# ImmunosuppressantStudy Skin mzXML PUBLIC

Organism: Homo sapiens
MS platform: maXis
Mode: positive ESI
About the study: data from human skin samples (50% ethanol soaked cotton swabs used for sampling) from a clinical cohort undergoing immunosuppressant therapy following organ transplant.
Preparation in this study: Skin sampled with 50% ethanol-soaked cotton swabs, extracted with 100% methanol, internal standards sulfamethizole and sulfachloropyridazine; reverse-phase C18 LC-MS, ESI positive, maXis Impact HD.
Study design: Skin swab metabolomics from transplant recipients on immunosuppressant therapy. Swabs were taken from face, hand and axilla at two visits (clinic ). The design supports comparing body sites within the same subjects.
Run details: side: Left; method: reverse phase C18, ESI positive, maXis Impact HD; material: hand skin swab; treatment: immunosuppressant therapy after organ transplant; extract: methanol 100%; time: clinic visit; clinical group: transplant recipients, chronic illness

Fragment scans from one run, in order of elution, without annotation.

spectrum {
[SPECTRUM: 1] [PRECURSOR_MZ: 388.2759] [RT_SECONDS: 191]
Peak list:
92.8606,24
95.0845,26
123.0495,29
141.0607,25
144.0135,25
151.0838,31
156.1086,25
161.0525,26
167.0734,27
178.1207,192
179.1226,48
196.1275,45
205.1306,999
205.1626,63
206.1344,235
214.9980,27
219.0760,29
223.1485,44
243.1264,27
255.0373,27
258.0995,25
289.1270,27
}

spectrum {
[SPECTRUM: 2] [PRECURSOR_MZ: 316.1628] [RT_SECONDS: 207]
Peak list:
105.0326,189
107.0492,194
119.0900,105
131.0484,238
133.0646,203
144.0565,113
148.0806,108
163.1149,103
169.0715,108
183.0874,124
194.0724,111
198.0674,135
199.0759,278
211.0393,105
211.0758,999
213.0859,173
214.0966,157
219.0818,143
225.0927,497
237.0904,227
241.0880,286
279.1352,184
}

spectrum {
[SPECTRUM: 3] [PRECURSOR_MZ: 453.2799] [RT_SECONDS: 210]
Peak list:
127.0759,139
135.1147,89
162.0612,77
163.0743,77
167.1068,74
172.9885,79
184.1196,101
213.0868,77
215.1492,82
238.1159,77
295.0934,119
296.1309,82
335.1408,77
335.1699,129
338.8467,77
351.1674,77
381.1821,96
433.2523,82
435.2398,77
435.2733,96
451.2683,378
453.2814,999
}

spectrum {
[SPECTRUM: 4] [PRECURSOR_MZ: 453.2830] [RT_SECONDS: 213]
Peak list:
95.1040,91
107.0867,82
177.0882,121
186.0800,79
203.1049,77
205.1193,137
251.1250,84
290.0389,82
295.0834,79
303.1010,100
314.9363,91
319.0665,84
339.1477,77
358.2526,93
393.1608,77
394.1881,88
417.2723,77
433.2237,79
434.2478,109
451.2347,233
451.2666,512
453.2811,999
}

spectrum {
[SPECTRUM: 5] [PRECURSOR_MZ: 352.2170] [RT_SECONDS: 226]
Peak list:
107.0885,274
135.0798,141
135.1145,141
159.1160,133
167.1015,133
178.9877,145
191.1006,205
193.0297,145
222.0629,133
223.0605,101
229.0703,125
257.1594,129
333.2071,258
335.2142,101
350.1803,85
352.2186,999
}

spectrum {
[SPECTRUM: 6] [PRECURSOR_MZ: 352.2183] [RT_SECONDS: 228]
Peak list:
111.0693,195
151.1095,323
156.0513,159
164.0752,200
165.0485,154
169.1001,164
180.0792,169
181.0988,210
182.1106,159
206.0756,195
218.0279,159
218.0749,169
221.1264,169
231.0702,169
233.1419,169
235.0986,164
237.0446,184
260.0450,174
265.1405,195
333.2044,425
335.1434,200
352.2209,999
}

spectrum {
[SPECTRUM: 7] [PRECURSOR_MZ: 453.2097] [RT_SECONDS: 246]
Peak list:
95.0864,97
107.0907,94
110.9770,97
123.0340,92
149.0979,89
167.1223,85
195.0967,82
210.0804,139
215.0354,99
222.1433,89
233.1485,82
242.0098,89
245.1925,85
277.1150,137
326.1847,92
393.2259,92
398.2270,87
434.2465,89
450.2479,87
451.2157,97
451.2646,191
453.2076,999
}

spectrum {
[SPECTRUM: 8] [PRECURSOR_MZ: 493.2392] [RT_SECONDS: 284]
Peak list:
85.1025,77
133.0256,87
140.0619,70
143.0854,84
163.0718,82
164.0804,77
165.0460,89
173.0985,70
197.0151,82
219.0524,91
235.1353,72
240.2441,77
249.1095,96
269.1399,72
293.1092,82
300.0504,87
305.1344,91
436.2216,77
447.3680,72
473.2574,77
491.2591,98
493.2397,999
}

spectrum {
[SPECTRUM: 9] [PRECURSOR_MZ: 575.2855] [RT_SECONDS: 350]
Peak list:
125.0981,52
135.0730,57
189.1190,55
190.1165,55
195.1329,51
207.0979,85
211.1493,55
221.1560,63
229.0435,60
258.2743,51
277.2191,74
278.1702,55
280.1332,55
283.2114,52
383.1753,74
452.2547,55
455.3278,92
487.2334,55
521.3148,62
530.7518,54
573.3392,54
575.2824,999
}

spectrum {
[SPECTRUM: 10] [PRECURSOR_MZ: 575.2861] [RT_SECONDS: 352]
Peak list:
81.0726,87
83.0840,78
89.0579,123
105.0725,78
133.0856,135
177.1133,107
209.1161,78
227.1283,130
229.2173,96
239.0880,78
245.1368,182
245.1895,75
249.1877,91
319.2340,75
355.2508,78
411.2191,80
419.2435,87
423.1897,87
455.3387,89
468.3575,80
495.3131,100
575.2845,999
}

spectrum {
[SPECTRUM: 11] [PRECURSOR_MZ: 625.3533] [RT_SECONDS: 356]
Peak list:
125.0964,59
157.0903,52
193.1540,52
204.9725,63
227.1278,82
227.1935,60
241.1569,53
279.1725,68
311.9426,55
353.9620,60
381.2041,63
393.9723,62
415.9717,67
437.2149,97
455.9839,75
475.9795,65
540.0051,221
622.0269,999
623.0336,333
623.3828,62
623.4285,58
625.3511,395
}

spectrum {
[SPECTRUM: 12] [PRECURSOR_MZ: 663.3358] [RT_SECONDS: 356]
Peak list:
86.0934,76
119.0552,85
127.1139,74
149.1366,85
166.0786,76
203.1131,72
227.1253,97
241.1629,80
242.1384,95
270.7701,91
279.1607,70
281.1873,83
356.0128,72
382.2206,104
401.2208,74
443.2746,70
463.2768,82
543.3786,89
604.3074,74
660.4153,85
661.3602,95
663.3357,999
}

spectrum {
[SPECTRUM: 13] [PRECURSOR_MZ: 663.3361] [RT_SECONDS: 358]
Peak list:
107.0846,75
137.1338,120
144.0869,75
149.0979,98
189.1138,102
193.1740,73
223.1082,66
241.1587,62
256.1995,64
265.1439,62
285.2125,64
331.1925,113
339.1567,71
339.2429,67
349.1516,73
370.7261,82
371.2516,87
405.2308,84
474.3196,71
621.3269,86
661.3561,131
663.3356,999
}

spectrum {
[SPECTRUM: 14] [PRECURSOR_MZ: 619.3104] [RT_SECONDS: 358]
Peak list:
227.1328,73
231.1400,67
269.9399,70
290.9321,80
351.9583,85
353.9608,78
373.9743,80
393.9680,134
413.9751,108
415.2201,70
415.9718,70
421.2298,73
427.2799,70
455.9880,163
475.9886,153
477.9872,101
499.3559,129
540.0067,269
558.0187,200
559.0259,95
617.3630,124
619.3097,999
}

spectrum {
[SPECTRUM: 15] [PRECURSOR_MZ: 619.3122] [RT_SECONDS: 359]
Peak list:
87.0366,60
125.9871,88
127.1163,63
173.1196,63
227.1263,65
329.9631,68
371.9708,68
391.9751,72
393.9691,169
397.2230,69
401.2213,69
413.9721,97
415.2204,68
455.9902,165
457.9890,63
475.9821,80
477.9834,118
499.3617,115
540.0064,269
558.0166,131
617.3451,85
619.3117,999
}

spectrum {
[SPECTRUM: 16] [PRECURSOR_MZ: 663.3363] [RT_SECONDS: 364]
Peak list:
122.1036,58
125.0896,64
126.0654,63
158.0428,69
161.0984,61
184.0733,63
185.0779,64
189.1073,74
214.1199,69
227.1277,74
241.1647,86
263.2017,56
321.1473,66
331.1632,59
339.1685,67
357.1711,56
365.1387,133
385.2385,61
397.2207,91
427.2220,58
433.2693,56
663.3326,999
}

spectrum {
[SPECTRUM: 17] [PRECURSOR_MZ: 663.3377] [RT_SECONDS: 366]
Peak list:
123.0783,57
151.1410,86
163.0795,59
163.1151,83
163.1507,84
171.1157,76
184.0749,86
223.1299,59
227.1268,96
229.0316,57
271.2228,62
281.1342,61
283.2686,57
327.1783,71
367.2205,83
510.9691,66
544.3889,84
561.3365,61
563.3950,76
623.0457,83
661.3811,81
663.3346,999
}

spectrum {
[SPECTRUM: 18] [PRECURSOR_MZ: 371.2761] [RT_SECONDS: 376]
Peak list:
93.0679,62
95.0832,52
109.1009,49
161.0991,72
194.0437,64
196.0127,50
198.9231,55
212.2183,54
213.0895,70
225.0374,74
268.2599,132
269.2670,72
283.2636,999
283.3050,120
284.2672,154
285.0137,52
301.0963,52
310.2670,52
310.3114,75
311.3121,90
324.3266,104
371.2759,733
}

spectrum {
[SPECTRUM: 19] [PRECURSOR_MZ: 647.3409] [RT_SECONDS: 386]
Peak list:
81.9933,34
106.0689,34
109.1032,36
157.0979,74
177.1278,42
183.0632,36
183.0956,35
184.0742,41
195.1440,34
233.0208,35
239.0726,36
259.2493,41
304.9132,39
309.2112,34
367.2411,34
387.2127,36
389.2885,45
407.2934,36
527.3903,99
582.3027,40
645.3887,47
647.3409,999
}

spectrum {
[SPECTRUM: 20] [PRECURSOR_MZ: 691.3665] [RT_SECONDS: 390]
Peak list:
89.0603,69
133.0808,69
135.1171,85
142.9974,67
153.1322,70
161.0943,67
167.1069,78
189.1130,100
193.0771,63
207.1177,74
219.1763,72
240.0899,69
245.1325,96
286.3033,109
341.2390,63
359.1237,61
369.2399,61
411.2431,63
457.2576,72
516.3264,61
589.4175,70
691.3681,999
}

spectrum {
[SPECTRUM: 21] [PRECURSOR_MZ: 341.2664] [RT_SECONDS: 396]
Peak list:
89.0603,36
119.0785,38
135.0823,31
159.1137,34
181.0856,32
201.1343,32
213.1276,31
253.1011,35
263.0824,35
296.2915,106
297.2961,30
341.2660,999
}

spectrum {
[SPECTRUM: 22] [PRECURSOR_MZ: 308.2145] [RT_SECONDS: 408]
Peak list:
75.0267,63
95.0495,83
104.9822,121
118.9966,75
121.0102,95
122.0167,117
122.9911,97
137.0084,152
140.0242,71
145.0526,71
153.0070,136
155.0196,439
156.0202,63
157.0022,139
157.0305,71
171.0148,999
172.0187,107
173.0139,188
174.0141,79
189.0253,160
218.0514,83
222.1195,79
}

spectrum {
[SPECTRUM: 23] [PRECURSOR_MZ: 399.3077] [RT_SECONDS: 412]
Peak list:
92.0716,58
93.0660,44
95.0853,44
105.0622,47
108.0718,48
161.1337,47
175.0151,83
191.1145,52
219.1054,54
222.1580,64
257.1660,47
263.0789,55
296.2575,52
296.2957,624
297.2983,88
309.2769,120
310.2812,123
311.2932,999
312.2997,273
313.3042,57
355.3405,45
399.3083,692
}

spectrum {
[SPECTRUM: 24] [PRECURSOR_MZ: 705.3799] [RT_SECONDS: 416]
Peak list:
89.0585,94
107.0839,112
135.0763,89
171.0976,89
189.1131,117
199.1567,89
203.1106,91
213.1103,114
214.1144,89
217.1512,91
227.1277,134
235.0623,99
244.2147,89
291.1456,94
313.0908,86
379.2052,132
397.2435,109
481.3575,137
536.2768,91
703.3973,157
703.4496,104
705.3821,999
}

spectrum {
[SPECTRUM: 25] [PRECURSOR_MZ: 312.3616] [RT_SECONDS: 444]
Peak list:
99.0444,145
109.0963,48
135.0452,43
140.0643,57
147.1201,57
161.0963,95
180.0739,61
181.0801,61
190.0918,55
244.1121,66
272.1449,59
285.1484,82
312.3621,999
}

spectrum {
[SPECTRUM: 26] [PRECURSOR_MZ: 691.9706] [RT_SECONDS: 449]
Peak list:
89.0595,234
131.0746,163
133.0876,999
155.1719,167
160.0469,167
166.0897,293
177.1149,280
178.1211,197
200.1497,180
221.1405,197
265.1599,159
283.1615,305
289.1675,217
309.2757,259
333.1908,184
349.1913,226
377.2131,305
391.2484,188
415.2324,176
471.3270,159
633.4285,159
689.4554,334
}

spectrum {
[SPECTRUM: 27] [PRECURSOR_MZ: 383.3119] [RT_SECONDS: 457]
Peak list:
123.1157,80
155.1495,92
213.2433,92
214.2523,56
243.1343,92
324.3234,116
338.3459,102
383.3116,999
}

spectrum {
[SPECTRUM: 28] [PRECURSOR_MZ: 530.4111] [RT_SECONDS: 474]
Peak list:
97.1049,63
107.0874,89
109.0989,60
141.0936,75
159.1145,60
165.0561,62
169.1673,67
171.1441,58
173.1324,69
185.0786,82
193.0907,86
203.1284,86
203.1812,62
228.1244,48
229.1910,58
241.1474,52
279.1194,60
313.2755,58
439.2294,67
442.9224,63
527.5722,60
530.4096,999
}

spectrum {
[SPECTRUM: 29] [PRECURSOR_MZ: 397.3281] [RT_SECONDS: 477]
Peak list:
79.0555,84
81.0672,79
109.0990,72
168.0967,72
169.0897,117
207.1031,72
209.1112,112
211.9023,76
228.2675,120
229.0976,72
242.9271,76
296.2921,96
311.1185,67
322.6908,72
352.3629,55
367.9969,86
397.3266,999
}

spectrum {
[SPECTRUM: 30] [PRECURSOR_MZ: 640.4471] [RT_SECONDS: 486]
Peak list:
87.0436,158
89.0584,312
102.0637,129
117.0884,117
133.0858,999
177.1123,519
207.1388,131
221.1404,212
234.1463,275
239.1519,121
243.1205,117
256.2331,139
257.2396,115
280.1539,358
281.2473,158
283.2633,287
309.2809,119
311.2941,104
333.1871,167
377.2138,206
385.3702,112
421.2413,258
}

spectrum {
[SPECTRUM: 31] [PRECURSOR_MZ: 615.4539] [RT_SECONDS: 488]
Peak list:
87.0427,173
89.0590,246
123.1141,232
125.0978,123
133.0856,999
149.0953,151
177.1127,597
195.1285,130
221.1352,137
256.2335,116
283.1768,194
283.2607,263
313.2732,208
315.1597,118
329.2417,350
333.1904,140
377.2166,133
378.2163,118
419.2248,121
485.3440,125
570.3136,121
597.5626,135
}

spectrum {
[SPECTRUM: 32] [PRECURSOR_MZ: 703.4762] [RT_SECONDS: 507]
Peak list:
111.0807,93
189.1158,122
190.1175,122
227.1258,215
228.1238,87
249.1091,604
250.1091,89
403.2675,110
431.2774,103
447.2312,110
497.3863,158
511.3948,180
531.4500,87
543.3701,89
544.3850,129
549.3961,114
649.9234,95
667.4652,114
701.3749,87
701.5041,165
701.5744,95
703.4769,999
}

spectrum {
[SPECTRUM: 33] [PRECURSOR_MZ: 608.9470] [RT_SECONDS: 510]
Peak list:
107.0866,420
115.1122,426
115.1463,300
161.0954,286
173.0960,326
173.1542,559
197.1327,320
231.1942,420
233.1688,433
235.1354,346
245.1428,346
255.2333,866
277.1570,366
283.2602,972
284.2626,393
309.2794,699
322.1657,999
323.1714,353
420.9764,300
435.2884,360
605.4415,353
606.4434,679
}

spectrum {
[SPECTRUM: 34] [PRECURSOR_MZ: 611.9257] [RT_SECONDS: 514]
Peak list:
99.0435,154
111.0819,122
121.1043,98
145.1101,135
151.1114,207
165.0911,254
185.0786,95
193.0834,109
193.1225,183
199.1816,98
227.2006,111
255.2311,196
256.2279,143
283.2630,231
284.2664,178
309.2782,133
311.2935,140
314.2718,111
411.3572,148
609.4446,180
609.5007,135
611.9232,999
}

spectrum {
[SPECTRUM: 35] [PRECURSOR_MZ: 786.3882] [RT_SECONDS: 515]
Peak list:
89.0585,356
115.0754,198
119.0524,708
120.0537,147
133.0860,999
134.0858,220
147.0465,482
149.0449,207
159.1036,132
163.0809,205
167.0551,232
177.1126,316
189.0939,163
195.0459,164
207.1048,486
223.0570,139
233.1202,145
239.0943,159
251.1330,280
299.0619,136
300.0688,161
355.0748,129
}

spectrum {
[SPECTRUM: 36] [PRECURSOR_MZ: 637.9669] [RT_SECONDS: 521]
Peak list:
87.0436,285
115.1107,532
117.0888,329
173.1316,213
173.1539,999
174.1556,432
209.0782,229
231.1943,232
233.1760,282
255.2315,360
282.2783,238
283.2612,457
309.2806,310
310.2857,279
369.2638,285
412.3680,222
429.2877,216
561.3939,210
634.7656,254
635.2678,420
635.4526,604
636.4528,454
}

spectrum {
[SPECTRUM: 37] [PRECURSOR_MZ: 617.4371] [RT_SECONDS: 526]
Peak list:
125.0936,76
211.0976,65
239.0945,61
263.1602,50
265.0372,48
269.1477,48
317.1720,97
319.1098,49
331.1499,143
333.1684,268
334.1725,48
335.1784,59
359.1901,59
361.2578,49
363.2192,74
411.3524,110
412.3669,55
495.3817,49
614.4569,55
615.4233,133
615.4801,53
617.4385,999
}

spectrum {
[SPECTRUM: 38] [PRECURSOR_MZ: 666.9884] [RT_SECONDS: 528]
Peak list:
115.1137,340
117.0903,239
141.0893,210
149.0982,507
173.1540,984
231.1408,206
231.1964,348
239.1255,177
281.2507,188
283.2628,821
284.2648,489
295.1546,261
309.2815,999
310.2803,206
311.2919,195
385.1982,195
389.2592,232
446.3140,185
543.3872,195
545.3675,235
663.4796,264
665.4783,438
}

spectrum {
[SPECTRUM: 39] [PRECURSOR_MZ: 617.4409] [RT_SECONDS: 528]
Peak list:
97.1052,28
227.1252,32
233.0700,27
261.1420,30
263.1631,39
295.1934,27
331.1482,30
332.1545,42
333.1656,222
335.1864,37
345.1998,30
361.1966,33
363.2132,97
364.2188,43
409.3501,31
558.0129,32
559.5084,32
561.4131,28
614.4362,30
615.4258,72
615.5777,48
617.4393,999
}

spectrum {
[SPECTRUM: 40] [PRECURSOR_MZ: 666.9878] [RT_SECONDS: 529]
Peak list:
115.0763,134
115.1111,211
117.0913,319
173.1536,999
174.1562,143
175.1295,124
231.1976,258
233.1725,113
255.1577,115
283.2660,402
309.2792,454
311.2249,117
369.2577,141
371.2423,132
413.2679,157
427.3105,120
429.2867,155
445.3094,124
503.3428,108
663.4771,127
664.4764,111
665.4759,115
}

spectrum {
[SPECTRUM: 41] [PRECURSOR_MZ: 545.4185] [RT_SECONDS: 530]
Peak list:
125.0614,87
179.1081,77
195.1026,77
223.2164,80
229.0348,80
235.1308,104
242.2891,89
256.1424,82
259.1242,124
261.1478,999
262.1511,236
266.1147,97
287.1635,102
289.1786,378
290.1862,89
291.1897,186
389.4070,97
390.3114,97
501.3550,80
543.3177,109
543.4003,179
545.4131,676
}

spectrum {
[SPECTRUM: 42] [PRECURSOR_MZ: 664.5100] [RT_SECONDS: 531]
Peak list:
109.0991,120
115.1134,523
117.0903,297
171.1398,147
173.1543,999
175.1333,187
199.1700,150
223.1287,128
231.1971,211
233.1743,326
283.2634,486
284.2643,128
309.2784,682
329.1962,142
363.2136,167
369.2591,135
487.3201,142
505.3845,140
545.3676,145
661.4662,555
662.4698,383
662.5242,179
}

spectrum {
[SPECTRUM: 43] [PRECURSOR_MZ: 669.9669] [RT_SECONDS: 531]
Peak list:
111.0464,55
115.1125,56
117.0923,48
173.1533,139
179.1053,52
284.2674,51
297.2778,54
309.2793,97
313.3022,46
317.1741,64
359.2246,52
361.2310,157
369.2574,84
371.2351,58
377.2286,49
413.2642,74
415.2809,56
417.2285,72
429.2817,48
447.2957,62
487.3202,60
669.9679,999
}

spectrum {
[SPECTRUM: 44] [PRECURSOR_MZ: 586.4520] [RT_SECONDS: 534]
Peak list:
81.0726,95
121.1066,93
185.1600,102
255.2321,147
259.1787,88
261.1412,120
263.1594,120
281.2442,99
301.1400,267
303.1529,163
317.1709,183
329.2102,111
333.2003,122
347.2153,86
397.3459,664
398.3466,156
409.2706,115
411.3609,999
412.3645,563
413.3604,118
529.4633,88
583.4393,115
}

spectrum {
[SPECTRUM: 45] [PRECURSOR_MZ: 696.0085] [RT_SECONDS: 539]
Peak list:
101.0976,99
115.1121,236
117.0901,185
173.1530,999
174.1542,143
175.1341,225
185.1357,115
195.0995,108
231.1949,338
233.1755,271
249.2045,139
289.2388,103
309.2769,101
310.2850,96
311.2189,180
359.2176,157
369.2619,143
371.2400,287
429.2854,153
543.3868,139
693.4951,113
694.4894,151
}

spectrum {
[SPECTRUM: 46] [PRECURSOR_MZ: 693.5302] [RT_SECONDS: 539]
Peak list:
97.0638,107
115.1118,272
117.0904,320
149.0995,119
157.1304,110
173.1537,999
174.1559,143
175.1320,138
181.0847,107
187.1082,103
231.1958,281
233.1746,298
267.1595,126
289.2383,105
309.2799,174
310.2849,105
359.2220,172
369.2592,145
377.2316,127
387.2600,109
601.4281,117
691.4852,367
}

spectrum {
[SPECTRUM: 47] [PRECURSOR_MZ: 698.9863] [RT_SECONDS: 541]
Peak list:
115.1124,53
117.0914,52
123.1183,43
151.1113,45
171.1026,40
173.1525,71
183.1387,38
195.1050,39
227.1286,34
231.1969,59
249.1091,34
311.2179,33
341.2134,35
369.2593,47
370.2587,55
371.2367,34
415.2108,35
417.2254,115
431.2801,36
543.3815,34
545.4008,36
698.9882,999
}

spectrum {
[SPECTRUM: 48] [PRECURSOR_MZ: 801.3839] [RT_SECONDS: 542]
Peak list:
89.0600,693
115.0780,243
119.0525,675
120.0530,203
133.0861,999
147.0486,785
149.0421,240
149.0953,240
163.0787,622
167.0551,430
177.1113,453
189.0968,303
207.1041,901
221.1386,256
239.0921,258
251.1312,316
299.0592,285
300.0601,235
355.0632,229
515.3319,211
799.5441,380
799.5889,509
}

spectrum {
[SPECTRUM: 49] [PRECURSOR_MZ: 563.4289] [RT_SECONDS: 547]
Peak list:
96.0522,24
123.0411,27
130.0793,24
149.0980,28
149.1418,29
151.1133,38
207.1064,24
268.2663,24
279.1540,31
281.2973,24
282.2833,34
283.2837,31
307.1711,23
310.3098,43
451.3241,24
462.3695,27
493.4315,25
543.4071,25
561.3236,27
561.4080,57
561.4431,54
563.4291,999
}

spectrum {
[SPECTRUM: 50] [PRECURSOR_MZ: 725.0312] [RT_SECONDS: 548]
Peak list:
115.0771,129
115.1119,366
117.0902,409
173.1544,999
174.1570,172
175.1326,351
176.1371,96
185.1380,112
202.1193,131
231.1963,363
233.1759,121
243.1727,96
311.2159,220
369.2610,165
371.2416,169
407.3071,94
429.2812,109
469.2905,125
487.3228,100
503.3550,97
543.3915,97
721.5024,134
}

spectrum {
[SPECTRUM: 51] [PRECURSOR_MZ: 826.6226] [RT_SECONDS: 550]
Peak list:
171.1423,393
176.1148,360
201.1632,262
242.1552,393
255.2368,639
260.1626,257
272.1657,246
283.2670,311
301.1806,311
306.1696,268
332.1520,339
333.2116,333
334.1644,999
335.1681,262
352.1731,655
447.2897,295
463.2583,273
770.5677,437
823.5420,459
823.6055,333
824.5728,251
826.6261,546
}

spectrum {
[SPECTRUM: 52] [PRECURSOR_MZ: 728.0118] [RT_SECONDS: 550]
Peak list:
101.0725,42
115.0746,46
115.1135,49
117.0908,63
173.1539,211
231.1975,74
262.2590,70
313.1973,66
359.2191,42
371.2451,69
391.2845,43
417.2253,70
427.3094,44
429.2698,87
445.2581,43
473.2851,52
487.3172,86
503.3600,40
725.5293,60
725.5540,58
725.5916,87
728.0116,999
}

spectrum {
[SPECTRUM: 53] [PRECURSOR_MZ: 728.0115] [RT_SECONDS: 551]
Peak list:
115.1124,172
133.0867,107
173.1545,150
185.1369,62
207.1361,65
231.1966,62
262.2495,111
294.1337,107
349.2003,70
369.2610,100
417.2256,79
424.2711,73
429.2740,82
445.2461,70
471.2693,84
485.3588,68
621.4174,64
666.5277,64
725.5311,75
725.5840,154
726.5104,82
728.0090,999
}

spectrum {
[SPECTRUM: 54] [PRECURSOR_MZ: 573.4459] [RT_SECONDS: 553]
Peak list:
107.0495,32
122.0948,27
135.1169,51
151.0761,51
157.1019,45
159.1334,27
163.1135,69
179.1398,30
181.0810,43
261.1466,999
261.2668,29
262.1504,202
269.2484,48
275.2764,35
289.1760,57
319.1878,27
411.3623,837
412.3643,327
413.3645,64
571.3053,34
571.4371,46
573.4454,320
}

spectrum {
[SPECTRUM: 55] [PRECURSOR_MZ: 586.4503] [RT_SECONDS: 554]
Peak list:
101.0586,275
108.0882,198
111.0747,179
139.0726,251
157.0777,198
163.1082,232
167.1057,526
169.1106,183
181.1246,193
191.1092,333
197.1183,299
209.1166,999
228.1268,198
243.1819,179
283.2637,275
289.1774,193
301.1775,709
302.1757,285
303.1885,391
305.1742,208
347.2265,227
586.4491,232
}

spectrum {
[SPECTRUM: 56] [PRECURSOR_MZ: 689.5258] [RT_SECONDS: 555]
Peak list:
127.1138,135
261.1468,146
281.2516,164
307.2617,109
309.2792,999
310.2817,360
317.1705,161
347.2207,236
348.2216,131
360.2266,140
361.2378,168
377.2304,222
401.2318,133
402.2342,142
417.2616,116
431.2726,292
432.2704,124
433.2885,155
629.4486,137
686.5013,262
687.4274,183
687.4907,513
}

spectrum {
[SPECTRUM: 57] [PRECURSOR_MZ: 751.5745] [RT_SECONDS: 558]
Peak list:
115.1120,367
117.0918,389
173.1550,999
174.1583,119
175.1338,295
214.1525,125
231.1969,332
233.1745,497
289.2402,191
291.2156,99
311.2188,119
320.1483,95
369.2602,126
429.2773,154
485.3542,178
487.3214,158
503.3535,125
619.4321,103
688.5125,185
748.5300,169
748.5708,154
749.5496,288
}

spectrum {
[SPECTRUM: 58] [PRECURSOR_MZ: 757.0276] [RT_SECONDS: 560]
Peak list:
115.1114,205
117.0907,73
170.0336,46
173.1534,202
174.1564,48
175.1282,46
185.1356,50
231.1928,59
233.1772,64
289.2011,60
289.2365,52
320.1497,48
371.2418,50
385.2267,52
401.2286,56
430.2782,99
473.2920,52
499.2786,50
601.4313,52
697.6214,49
755.5150,80
757.0300,999
}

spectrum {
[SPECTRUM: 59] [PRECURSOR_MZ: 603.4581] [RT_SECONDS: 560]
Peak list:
105.0030,36
111.1176,54
115.0714,57
227.1989,175
256.2280,43
293.1755,37
297.2559,41
301.1795,48
305.1709,111
316.1609,73
317.1679,46
318.1768,45
319.1882,192
345.2438,50
347.2195,999
348.2227,242
349.2292,59
521.5521,38
600.4290,45
601.4432,133
601.5211,81
603.4568,239
}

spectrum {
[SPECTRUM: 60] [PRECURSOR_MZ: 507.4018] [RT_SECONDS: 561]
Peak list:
99.0356,95
121.0605,83
123.0417,75
125.0901,75
127.1117,78
133.0875,85
165.0536,80
195.9761,70
197.0654,83
205.0733,83
212.0995,98
213.9771,88
245.2205,78
276.1345,75
279.1175,83
283.1510,83
313.1607,78
323.1525,85
403.0578,93
461.3593,261
505.3305,88
507.4012,999
}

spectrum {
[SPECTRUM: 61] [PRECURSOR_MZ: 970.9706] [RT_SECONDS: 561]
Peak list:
89.0596,524
115.0739,286
119.0516,999
133.0859,957
134.0908,229
143.0896,226
145.0672,388
147.0482,699
159.1012,415
163.0789,529
167.0542,370
175.0988,316
177.1115,619
189.0936,395
207.1047,579
208.1074,239
233.1214,219
239.0950,393
251.1298,778
253.1342,229
355.0700,383
970.9776,495
}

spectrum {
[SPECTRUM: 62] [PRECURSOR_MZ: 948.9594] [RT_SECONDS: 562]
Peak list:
89.0611,460
90.0628,149
119.0517,473
133.0858,999
134.0880,172
147.0477,641
159.1025,272
163.0787,408
165.0590,177
167.0554,256
177.1127,476
189.0917,265
207.1049,546
221.1383,154
225.0417,159
251.1302,431
252.1325,159
355.0687,215
431.0944,197
945.6464,233
946.6752,222
948.9590,195
}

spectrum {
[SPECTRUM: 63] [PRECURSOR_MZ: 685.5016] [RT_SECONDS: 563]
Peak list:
113.0574,33
195.0983,35
219.2143,25
235.1687,26
251.1249,26
281.2471,58
309.2804,36
317.1803,33
347.2204,63
361.2065,31
361.2349,30
399.2105,45
401.2313,999
402.2347,219
403.2419,58
429.2659,38
431.2742,49
473.3746,27
629.4807,30
682.5662,53
683.6268,31
685.5018,502
}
